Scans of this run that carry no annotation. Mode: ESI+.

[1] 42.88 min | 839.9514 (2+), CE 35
strong (>30%): 653.096 734.408 1436.207 1436.875 1437.818
medium (5-30%): 244.105 530.965 620.450 621.446 652.472 654.190 718.669 735.124 767.547 1059.593 1060.607 1061.612 1224.588 1303.622 1304.752 1305.773 1438.816
weak (<5%): 330.970 592.520 644.124 645.256 719.406 726.256 759.093 985.646 1062.769 1223.614 1225.701 1236.884 1323.970 1419.710

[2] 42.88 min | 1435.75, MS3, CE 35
strong (>30%): 1028.688 1173.776 1191.591 1322.902 1407.690 1417.886 1418.900
medium (5-30%): 565.301 718.704 746.544 827.398 891.641 909.758 929.640 938.964 1010.612 1011.705 1030.532 1037.245 1042.731 1113.955 1145.708 1156.706 1163.438 1168.693 1174.865 1255.459 1272.886 1291.655 1293.568 1304.450 1336.598 1350.599 1372.725 1389.756 1390.932

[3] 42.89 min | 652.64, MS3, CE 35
strong (>30%): 244.178 530.357 609.414 643.779
medium (5-30%): 217.243 365.363 399.178 443.990 457.349 521.316 522.078 530.970 565.598 570.558 579.321 616.204
weak (<5%): 226.378 492.613 502.641 634.903

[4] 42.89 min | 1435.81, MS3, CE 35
strong (>30%): 1191.610 1407.722 1417.817 1418.684
medium (5-30%): 502.452 634.206 686.586 703.348 816.388 827.538 860.503 896.067 909.650 929.723 951.678 1000.593 1011.941 1023.518 1028.651 1094.724 1157.694 1173.846 1175.665 1272.198 1272.865 1318.906 1322.643 1336.747 1389.903 1391.091 1399.991 1405.886 1419.428
weak (<5%): 628.479 753.949 1338.381

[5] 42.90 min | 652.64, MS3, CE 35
strong (>30%): 244.260 530.531
medium (5-30%): 217.143 245.299 399.356 443.855 479.304 531.536 559.518 579.410 609.528 616.783 622.104 643.586
weak (<5%): 227.260 503.887 521.642

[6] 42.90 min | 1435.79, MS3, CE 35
strong (>30%): 1191.627 1272.623 1390.777 1407.807 1417.800 1418.798
medium (5-30%): 502.175 601.468 631.845 633.529 655.673 664.659 735.364 746.550 765.316 874.483 916.759 925.025 930.145 946.432 1010.602 1011.588 1028.416 1037.634 1038.707 1041.628 1130.541 1173.731 1223.492 1293.644 1308.756 1322.685 1336.851 1339.147 1389.866 1391.791

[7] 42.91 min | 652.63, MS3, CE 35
strong (>30%): 530.344 530.978
medium (5-30%): 244.176 513.004 570.139 570.793 579.778 604.231 630.174 643.946
weak (<5%): 218.259 227.163 230.963 522.094 531.583 532.489 534.176 589.162 610.410

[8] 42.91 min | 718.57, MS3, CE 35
strong (>30%): 596.297 636.865 668.875 704.446
medium (5-30%): 515.228 546.968 582.727 587.355 588.044 603.350 612.508 613.533 628.126 646.876 655.112 659.865 661.054 661.973 669.544 695.662 696.612 701.279 705.086 709.553
weak (<5%): 326.098 531.147 563.565 574.020 588.851 598.491 615.156 637.605 644.882 670.373 700.549 705.810

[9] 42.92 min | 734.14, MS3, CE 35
strong (>30%): 244.096 408.241 530.510 599.203 604.203 612.780 694.233 716.792 725.409
medium (5-30%): 226.293 245.289 260.719 394.036 522.577 525.384 562.256 570.534 596.483 624.675 646.966 652.195 653.068

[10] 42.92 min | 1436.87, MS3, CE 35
strong (>30%): 1192.589 1408.803 1418.795 1419.686
medium (5-30%): 566.915 616.659 665.576 692.425 704.017 799.404 876.796 901.038 913.727 928.925 1010.988 1012.544 1029.594 1037.603 1055.510 1095.369 1164.785 1174.911 1175.784 1223.891 1224.758 1272.748 1273.781 1322.658 1323.770 1336.624 1337.508 1375.110 1388.965 1390.611 1391.541 1400.772

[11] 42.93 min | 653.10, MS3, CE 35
strong (>30%): 244.169 530.642
medium (5-30%): 245.170 367.073 523.133 531.396 579.803 644.491
weak (<5%): 338.336 340.502 357.477 358.459 444.320 457.915

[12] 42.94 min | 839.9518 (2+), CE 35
strong (>30%): 652.483 733.926 1435.740
medium (5-30%): 620.385 767.088 821.158 1059.615 1060.609 1223.713 1303.609 1436.839
weak (<5%): 244.092 530.381 579.494 592.319 643.859 695.639 716.040 717.340 718.588 731.161 734.568 816.455 984.364 1061.679 1286.320 1304.820 1322.756 1417.588 1418.902

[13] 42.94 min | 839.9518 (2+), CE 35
strong (>30%): 652.612 734.133 1435.825 1436.790
medium (5-30%): 244.219 620.283 758.069 767.199 1059.571 1060.637 1223.639 1303.707 1304.709
weak (<5%): 530.317 592.305 643.850 653.477 695.427 718.496 719.192 725.385 735.350 822.713 1061.728 1224.808 1417.622 1418.941 1437.826 1466.699

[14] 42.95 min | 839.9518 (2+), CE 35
strong (>30%): 652.673 734.197 1059.602 1435.784 1436.861
medium (5-30%): 244.082 620.459 644.128 653.520 725.358 735.182 767.620 1060.627 1061.603 1303.699 1304.700 1437.882
weak (<5%): 376.211 530.503 685.878 709.846 718.340 719.196 726.078 758.512 767.001 816.770 818.198 1223.523 1224.637 1225.669 1305.564 1322.675 1417.778 1418.716 1419.713

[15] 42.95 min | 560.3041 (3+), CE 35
strong (>30%): 718.589
medium (5-30%): 244.135 489.911 652.572 704.508 709.677 734.147
weak (<5%): 612.464 637.135 669.019 767.010

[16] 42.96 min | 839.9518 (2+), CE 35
strong (>30%): 653.131 734.466 1436.814 1437.815
medium (5-30%): 244.192 620.414 644.207 652.406 735.164 767.598 1059.580 1060.626 1061.635 1224.677 1304.042 1304.840 1305.790 1435.894 1438.829
weak (<5%): 245.182 530.718 531.428 592.330 621.381 695.413 710.143 718.932 725.418 758.561 822.811 823.737 1062.705 1323.753 1418.733 1419.906

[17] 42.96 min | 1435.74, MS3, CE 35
strong (>30%): 1028.562 1191.628 1336.846 1407.841 1417.755 1418.740
medium (5-30%): 502.288 520.605 598.166 616.238 649.436 746.406 775.054 860.445 874.490 902.219 909.686 912.937 929.518 952.850 1019.911 1037.750 1076.860 1130.625 1163.796 1173.578 1206.105 1223.596 1272.861 1308.459 1319.624 1322.843 1389.682 1390.748 1400.131 1400.777

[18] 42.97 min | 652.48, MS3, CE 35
strong (>30%): 530.386
medium (5-30%): 244.076 245.075 448.458 521.685 531.191 570.363 580.188 603.841 609.266 630.001 643.917
weak (<5%): 357.480 365.626 502.269 534.080 571.636

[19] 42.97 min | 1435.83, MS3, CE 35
strong (>30%): 1191.716 1407.812 1417.749 1418.909
medium (5-30%): 616.414 798.700 803.233 827.448 860.640 891.843 901.586 1008.475 1010.380 1028.702 1077.676 1145.655 1147.541 1173.531 1225.910 1253.999 1255.937 1271.580 1272.626 1291.510 1293.698 1304.699 1322.802 1330.373 1336.726 1338.722 1373.865 1390.652
weak (<5%): 484.287 810.423 1175.740 1335.609

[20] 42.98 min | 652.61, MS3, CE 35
strong (>30%): 530.494
medium (5-30%): 244.122 502.284 521.495 570.230 579.784 609.413 643.383
weak (<5%): 244.955 339.163 357.422 371.303 399.363 452.175 522.391 549.036 557.357 558.380 566.186 635.413

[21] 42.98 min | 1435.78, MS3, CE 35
strong (>30%): 1173.718 1191.591 1272.680 1407.742 1417.807 1418.924
medium (5-30%): 492.201 775.762 781.516 792.690 827.475 830.685 881.831 929.607 933.616 946.731 956.687 1011.466 1028.282 1028.925 1037.379 1042.043 1042.646 1060.510 1121.797 1130.669 1175.692 1195.913 1254.830 1306.073 1308.717 1322.664 1336.641 1389.976 1390.711 1400.625

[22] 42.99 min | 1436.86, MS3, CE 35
strong (>30%): 1192.145 1337.773 1408.760 1418.873 1419.864
medium (5-30%): 555.543 610.402 747.703 776.960 860.396 911.001 911.812 930.416 984.735 1016.361 1028.662 1037.911 1061.836 1140.874 1173.783 1174.521 1176.315 1256.634 1273.625 1293.373 1322.912 1323.738 1336.966 1339.682 1348.464 1374.746 1390.767 1391.536 1392.511 1405.845 1417.880

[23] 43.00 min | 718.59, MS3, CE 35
strong (>30%): 636.902 669.063 704.419 705.022
medium (5-30%): 578.990 587.671 596.364 622.997 628.083 645.125 646.511 655.012 659.960 695.852 700.950 709.477
weak (<5%): 245.301 394.665 408.339 465.460 507.466 512.848 516.912 547.098 563.854 573.480 588.790 597.341 612.826 628.984 648.237 661.120 661.761 664.525 670.478 696.486

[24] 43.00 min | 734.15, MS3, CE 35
strong (>30%): 481.339 595.725 598.560 604.399 652.641 660.949
medium (5-30%): 374.196 392.961 408.393 638.461 698.988

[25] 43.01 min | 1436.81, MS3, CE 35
strong (>30%): 1029.852 1273.694 1408.839 1418.735 1419.864
medium (5-30%): 587.408 601.838 617.338 644.421 680.533 703.143 737.200 747.418 757.532 826.577 828.564 843.879 844.702 909.800 929.927 930.668 1054.884 1060.469 1174.806 1191.868 1192.732 1202.595 1291.996 1321.829 1322.794 1323.930 1337.673 1391.122 1391.950 1401.657 1406.529

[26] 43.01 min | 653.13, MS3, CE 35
strong (>30%): 244.134 530.574 579.708
medium (5-30%): 245.096 449.030 514.217 522.017 531.558 571.188 589.832 617.262 627.515 643.892 644.511
weak (<5%): 502.523 507.383 532.511

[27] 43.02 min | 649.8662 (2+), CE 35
strong (>30%): 575.351 584.331
medium (5-30%): 534.795 567.358 570.464 631.930 732.504 905.561 1068.527
weak (<5%): 525.846 549.270 561.502 566.358 622.876 1050.622

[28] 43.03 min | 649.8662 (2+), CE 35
strong (>30%): 575.538 584.516
medium (5-30%): 535.081 567.439 570.367 631.968 732.439 1068.577
weak (<5%): 526.051 566.573 571.059 733.556 905.502 1050.528 1069.618

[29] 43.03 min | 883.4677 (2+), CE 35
strong (>30%): 734.190 1303.699 1522.839 1523.872
medium (5-30%): 652.456 653.059 707.439 761.855 783.494 810.427 865.895 1059.566 1060.696 1223.641 1304.717 1409.755 1466.641
weak (<5%): 300.063 435.232 463.258 464.482 530.632 689.351 725.362 753.212 784.115 802.281 811.042 861.457 1043.152 1061.748 1072.698 1224.744 1286.928 1504.663 1505.849

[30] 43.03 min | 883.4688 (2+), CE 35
strong (>30%): 1303.706 1522.778
medium (5-30%): 652.473 707.442 733.956 783.517 1059.597 1060.610 1523.815
weak (<5%): 463.183 689.338 695.410 725.372 734.646 801.542 810.615 866.453 1071.619 1206.638 1223.755 1304.665 1322.890 1409.836 1466.680

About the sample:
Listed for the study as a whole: food metagenome, blank sample
Instrument: LTQ-FT (Thermo Fisher Scientific)
Run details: organism: food metagenome; food: Lactic acid bacteria beverages
Dataset: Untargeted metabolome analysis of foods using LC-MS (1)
